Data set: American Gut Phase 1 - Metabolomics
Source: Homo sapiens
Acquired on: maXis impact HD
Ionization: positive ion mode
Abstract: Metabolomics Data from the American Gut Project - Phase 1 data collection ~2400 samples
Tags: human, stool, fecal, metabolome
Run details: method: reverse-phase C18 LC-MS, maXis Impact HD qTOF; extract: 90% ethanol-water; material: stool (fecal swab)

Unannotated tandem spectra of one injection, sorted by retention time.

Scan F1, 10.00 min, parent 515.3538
515.357 100
283.260 10
513.418 8
512.394 7
494.995 6
232.222 6
148.932 5
256.247 5
171.135 4
479.331 4
171.004 4
235.245 4
512.503 4
513.190 4
215.090 3
513.367 3
449.022 3

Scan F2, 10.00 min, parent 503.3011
501.373 100
457.273 86
173.852 50
458.280 43
501.056 41
399.246 40
355.261 36
247.173 32
412.267 32
158.961 30
300.156 27
229.023 24

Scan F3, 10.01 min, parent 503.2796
503.284 100
457.273 17
501.325 9
399.235 9
437.176 7
429.147 6
501.369 6
232.958 6
459.347 6
458.292 5
155.100 5
350.989 4
500.308 4

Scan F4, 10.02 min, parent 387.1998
387.199 100
385.260 34
341.189 17
183.108 7
275.055 6
342.774 5
287.155 5
342.203 5

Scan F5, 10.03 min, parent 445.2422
445.239 100
443.330 21
443.300 13
399.234 11
399.264 7
180.079 6
442.294 5
308.908 4
376.227 4
163.150 4
205.202 4
198.090 4
295.189 4
359.027 4
385.198 3

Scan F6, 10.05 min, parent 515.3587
515.355 100
283.260 8
152.079 7
411.266 6
478.395 6
469.376 5
476.968 5
90.975 5
83.087 4
257.117 4
477.780 4
291.198 4
457.342 4
512.526 4
262.203 4
513.452 4
429.254 4
251.809 3
513.328 3
242.846 3
330.186 3
512.496 3

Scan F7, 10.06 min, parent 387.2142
385.261 100
216.111 41
339.253 25
181.980 24
202.043 24
243.216 24
341.147 24
341.206 20

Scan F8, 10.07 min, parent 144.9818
121.967 100
144.981 50
131.962 18

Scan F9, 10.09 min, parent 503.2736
244.127 100
489.990 78
457.271 74
463.417 74
337.236 65
501.365 65
256.902 63
341.207 63
187.149 57
399.217 54
411.260 50
489.234 50
163.112 48
254.999 43
115.961 41
207.104 41
437.188 39

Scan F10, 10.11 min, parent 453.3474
187.037 100
451.274 16
415.019 15
267.169 14
451.210 13
389.248 13
90.978 12
266.013 12
407.297 11
337.248 10
98.987 9
193.125 9
391.198 9
219.098 9
228.223 9
437.362 9
404.984 8
450.400 8
411.284 8
186.990 7
216.921 7
386.976 7

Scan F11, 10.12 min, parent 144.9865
121.967 100
131.962 49
122.966 4

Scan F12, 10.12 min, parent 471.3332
471.332 100
126.065 8
428.997 8
469.345 8
140.073 7
401.253 6
177.116 6
213.112 6
424.956 6
198.047 5
80.948 5
190.085 5
368.188 5
245.225 5
451.023 4
400.993 4
386.986 4

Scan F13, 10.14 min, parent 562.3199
559.384 100
560.383 42
559.523 18
560.516 14
515.306 13
87.027 10
327.332 9
559.885 9
479.336 9
515.349 9
310.306 8
166.092 7
518.933 7
524.983 7
281.293 7
205.133 6
516.331 5
115.076 5
282.274 5
283.287 5
546.293 5
560.457 5

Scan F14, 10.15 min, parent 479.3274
479.323 100
98.986 50
435.368 13
87.044 13
311.139 12
172.988 9
100.988 7
158.971 7
477.278 7
133.087 6
433.894 5
438.959 5
311.949 5
312.150 5
124.090 4
131.084 4
475.461 4
127.150 4

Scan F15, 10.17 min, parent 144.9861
121.967 100
144.984 35
131.961 12
103.955 4

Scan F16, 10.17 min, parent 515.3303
504.718 100
304.904 95
227.199 78
512.503 73
257.252 70
252.167 68
314.987 68
283.244 62
386.981 62
256.271 57
513.386 51
158.961 49
172.144 49
357.323 49
449.169 49
469.317 49
513.504 46

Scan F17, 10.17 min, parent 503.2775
503.284 100
446.325 8
501.347 8
89.064 7
399.238 7
354.275 6
476.011 6
413.180 6
179.108 5
185.120 5
501.520 5
170.936 5
458.289 5
500.408 4
487.275 4
308.006 4
400.968 4
457.312 4
268.208 3
443.022 3
501.310 3
353.226 3

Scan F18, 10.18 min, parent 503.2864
503.284 100
457.282 13
501.352 13
359.201 6
80.951 6
271.125 6
364.168 5
369.811 5
481.737 5
400.246 5
235.128 5
362.814 5
459.889 4
500.994 4
411.258 4
458.294 4
478.736 4
175.146 3
341.194 3
459.285 3
391.200 3

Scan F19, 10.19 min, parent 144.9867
121.967 100
144.983 52
131.961 23
127.976 4
123.970 3

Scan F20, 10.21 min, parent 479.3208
479.322 100
311.136 24
124.938 11
98.982 10
463.151 8
312.990 6
296.143 5
243.282 5
146.105 5
422.277 4
356.035 4
241.007 4
435.380 4
180.075 3
329.144 3
476.257 3

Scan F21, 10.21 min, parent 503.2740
457.273 100
437.192 98
501.333 95
500.384 79
333.209 67
492.068 53
176.990 49
462.981 49
399.239 44
458.262 44
444.998 39
458.293 37
377.324 35
87.045 30

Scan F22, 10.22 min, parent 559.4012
515.332 100
457.271 44
87.045 36
207.956 35
124.085 32
536.374 29
557.378 29
427.275 28
556.362 28
294.254 26
88.049 25
329.159 25
447.289 24
312.995 23
479.404 23
516.326 23
544.398 23
373.104 22
101.074 21
541.398 21
185.151 18
123.053 18

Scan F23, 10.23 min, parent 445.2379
445.243 100
443.347 12
443.302 11
404.983 9
399.212 8
198.023 7
342.201 7
443.236 7
443.423 7
231.860 7
207.100 6
399.246 6
168.071 6
273.181 6
151.040 6
286.137 6
377.898 6
115.964 5
355.919 5
378.911 5
400.245 5
158.871 5

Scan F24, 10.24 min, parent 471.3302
471.330 100
409.218 8
90.977 7
242.221 7
301.149 6
305.980 6
354.354 5
469.562 5
468.977 5
187.036 4
427.268 4
468.356 4
200.955 4
404.921 4

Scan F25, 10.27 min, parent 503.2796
503.281 100
501.371 10
457.280 9
458.276 6
501.313 6
437.164 5
257.072 4
368.967 4
493.578 4
432.999 3
443.336 3
319.215 3
399.237 3
500.984 3

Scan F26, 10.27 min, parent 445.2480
399.235 100
443.341 78
300.903 43
443.299 43
341.190 26
158.966 25
417.937 24
309.133 23
165.089 22
400.252 20
90.978 17
178.050 17
307.297 17
442.334 17
429.401 14
331.169 13
363.386 12

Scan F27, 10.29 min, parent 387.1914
387.197 100
385.260 37
341.191 14
342.192 7
385.175 6
219.099 4

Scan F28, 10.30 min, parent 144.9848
121.967 100
144.982 15
131.965 10
123.966 2

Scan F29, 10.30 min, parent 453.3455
187.037 100
189.042 16
286.991 16
383.013 15
205.046 14
216.931 13
451.222 11

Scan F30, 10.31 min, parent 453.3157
187.035 100
205.043 64
226.950 40
351.217 38
407.917 36
451.329 35
212.085 31
368.848 31
286.898 30
158.961 29
435.358 29
90.978 27
218.916 25
392.206 23
451.231 20

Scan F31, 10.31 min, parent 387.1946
387.200 100
385.260 39
341.192 18
321.884 7
322.970 7
289.131 6
160.970 6
321.245 6
273.076 6
283.161 6
287.048 6
385.142 6
327.206 5
371.162 4
148.981 4
164.927 4
341.126 4

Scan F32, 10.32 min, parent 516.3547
479.326 100
514.542 78
434.456 67
491.322 63
447.044 49
455.285 47
513.513 47
165.094 45
473.270 43
513.338 43
411.260 41
514.433 41
458.341 39
514.337 37
382.976 35
213.112 33
457.325 33
289.220 31
469.299 31

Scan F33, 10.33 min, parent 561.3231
561.330 100
559.386 94
282.279 13
559.535 10
445.236 8
536.863 8
559.454 7
515.312 7
559.513 7
558.364 6
457.258 6
537.861 6
394.996 5
514.049 5
556.012 4
493.210 4
139.077 4
423.062 4
513.377 4
279.289 4
401.220 4
539.901 3

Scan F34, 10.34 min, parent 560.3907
560.382 100
515.315 39
226.951 18
515.355 15
365.794 15
557.368 13
154.064 10
275.971 10
243.171 10
426.806 10
513.060 10
425.016 9
542.351 9
182.957 9
394.331 9
90.979 8
180.114 8
445.125 8
543.527 8
503.225 8
544.465 8
542.301 7

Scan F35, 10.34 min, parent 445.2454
445.241 100
443.302 21
399.231 15
379.173 8
301.151 6
275.088 5
428.961 5
379.007 4

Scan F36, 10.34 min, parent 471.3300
471.328 100
184.103 10
469.320 10
384.290 9
432.992 9
265.190 9
469.192 8
401.752 8
209.179 7
424.335 7
468.355 7
90.977 6
399.254 6
385.134 6
427.243 6
337.000 5
261.218 5
216.926 5

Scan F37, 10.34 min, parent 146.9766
123.965 100
146.977 24
122.970 12
105.958 9
133.945 7
103.012 6

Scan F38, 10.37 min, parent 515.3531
515.356 100
171.104 6
464.266 6
191.085 5
469.320 5
513.345 5
470.325 4
513.494 4
333.259 4
350.156 4
457.354 4
512.166 4
130.090 4
345.244 4
446.983 3
494.985 3
229.214 3
331.216 3
454.344 3
289.139 3
468.339 3

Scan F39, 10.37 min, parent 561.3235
561.324 100
559.377 85
559.527 26
515.321 12
298.289 6
522.960 5
551.310 5
226.113 4
559.449 4
339.098 4
310.310 4
531.386 4
226.950 3
536.366 3
124.086 3
473.270 3
168.073 3
334.880 3
341.247 3
394.960 3
492.299 3
557.593 3

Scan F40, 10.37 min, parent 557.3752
203.127 100
555.417 84
515.312 66
553.848 64
293.195 62
123.085 60
488.330 59
216.926 57
555.466 57
127.061 55
512.401 55
87.038 53
262.175 53
327.200 48
429.279 47
149.065 43
371.102 43
99.081 41
430.975 38
227.197 36
286.889 36
341.257 36

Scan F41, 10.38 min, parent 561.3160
559.380 100
559.519 45
515.319 24
479.335 8
516.319 7
91.062 7
558.547 6
322.980 6
271.285 5
559.313 5
559.788 5
80.948 5
212.087 5
469.313 5
558.396 5
183.060 4
353.072 4
523.028 4
285.130 4
310.305 4
326.815 4
540.966 4

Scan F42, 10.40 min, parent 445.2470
445.242 100
443.301 21
399.225 11
443.335 10
341.204 5
401.986 4
196.019 4
443.082 4
90.976 3
152.813 3
265.132 3
284.154 3
80.947 3
133.982 3
442.379 3

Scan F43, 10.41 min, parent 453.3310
453.335 100
187.037 63
393.305 13
451.230 12
412.984 9
450.978 9
451.199 8
98.980 8
200.097 7
319.003 6
368.955 6
386.981 5
412.285 5

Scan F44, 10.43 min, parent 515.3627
160.966 100
513.336 92
444.248 78
115.913 70
472.984 68
253.147 62
510.360 62
471.284 59
244.959 57
267.139 57
329.222 57
513.501 54
457.341 51
476.834 51
489.810 49
512.352 46
513.180 46
151.133 43

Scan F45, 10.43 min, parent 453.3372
187.038 100
451.242 18
257.115 18
291.148 15
158.126 12
407.327 12
104.992 11
450.939 11
285.134 10
310.134 9
444.795 9
250.936 8
393.205 8

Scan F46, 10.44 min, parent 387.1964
387.199 100
385.259 17
385.288 8
341.189 6
342.190 6
80.946 5
186.895 5
283.156 5
303.011 3

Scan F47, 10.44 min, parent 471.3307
471.331 100
469.320 17
175.131 8
436.010 8
311.169 7
187.036 7
411.188 5
408.225 5
423.279 5
468.423 5

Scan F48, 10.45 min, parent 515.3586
515.354 100
469.315 9
513.506 9
223.055 8
459.360 8
513.334 8
512.503 6
470.309 4
255.010 4
232.060 4
346.964 4
496.353 4
243.927 3
444.283 3

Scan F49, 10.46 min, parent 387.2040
387.201 100
385.256 24
341.195 6
109.068 4
237.958 4
371.218 3
278.895 3
138.055 2
329.068 2
318.993 2
385.356 2
225.041 2

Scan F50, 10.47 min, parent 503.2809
503.284 100
457.273 11
501.337 7
501.382 6
501.287 4
335.101 4
437.256 4
357.191 4
497.291 4
500.370 4
119.090 3
341.183 3
335.187 3
458.294 3
500.125 3
458.992 3
151.078 2
499.361 2
500.455 2
399.228 2

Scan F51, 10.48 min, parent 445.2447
445.243 100
443.331 18
443.306 15
399.247 10
140.971 4
226.122 4
255.004 4
322.232 4
400.247 4
376.944 3
196.111 3
217.201 3
256.161 3
414.960 3
312.982 2
346.942 2

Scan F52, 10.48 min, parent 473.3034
471.331 100
473.305 61
386.975 9
435.367 8
81.073 7
98.983 6
265.275 5
177.108 5
304.991 5
353.259 5
197.082 5
267.180 5
428.267 5
275.053 4
434.013 4
370.445 4

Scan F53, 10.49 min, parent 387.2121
385.261 100
168.082 40
341.198 27
175.187 24
366.030 20
152.974 19
253.858 19
385.336 18
137.057 18
385.062 18
271.151 16
320.966 16
249.074 14
297.158 14
241.948 14
381.915 14
218.923 12
283.157 10
